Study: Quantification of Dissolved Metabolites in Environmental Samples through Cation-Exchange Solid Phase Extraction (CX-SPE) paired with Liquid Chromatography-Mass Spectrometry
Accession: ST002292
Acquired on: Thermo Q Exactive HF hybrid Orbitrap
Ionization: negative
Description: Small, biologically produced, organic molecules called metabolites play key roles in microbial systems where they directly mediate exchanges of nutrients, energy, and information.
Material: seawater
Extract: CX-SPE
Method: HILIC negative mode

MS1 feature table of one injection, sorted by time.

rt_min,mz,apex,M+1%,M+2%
17.64,217.073,6.1e4,-,-
17.64,182.047,6.0e4,-,-
17.64,226.073,5.8e4,-,-
17.64,218.068,5.7e4,-,-
17.64,94.040,5.7e4,-,-
17.64,227.083,5.0e4,-,-
17.64,168.041,4.1e4,-,-
17.67,218.105,4.1e4,-,-
17.69,311.169,5.8e4,-,-
17.71,61.001,3.4e5,-,-
17.74,135.030,9.4e4,-,-
17.79,227.087,4.6e4,-,-
17.80,141.000,1.3e5,-,-
17.80,212.132,6.9e4,-,-
17.82,61.011,4.8e4,-,-
17.82,260.874,4.4e4,-,-
17.85,310.878,7.5e4,-,-
17.85,61.017,5.7e4,-,-
17.87,377.983,4.5e4,-,-
17.89,190.001,5.1e4,-,-
17.92,117.018,7.7e4,-,-
17.97,170.027,4.1e4,-,-
18.00,61.005,4.8e4,-,-
18.00,61.010,4.2e4,-,-
18.02,61.996,2.8e5,-,-
18.02,256.086,4.2e4,-,-
18.05,118.951,4.1e4,-,-
18.10,94.004,1.2e5,-,-
18.10,117.020,9.4e4,-,-
18.10,181.073,5.1e4,-,-
18.12,87.044,1.6e5,-,-
18.13,125.899,5.4e4,-,-
18.15,61.001,2.5e5,-,-
18.17,309.886,1.8e5,-,-
18.18,73.016,4.4e4,-,-
18.20,61.996,2.8e5,-,-
18.20,61.027,6.8e4,-,-
18.25,139.006,7.6e4,-,-
18.28,159.030,6.5e4,-,-
18.32,126.934,4.2e4,-,-
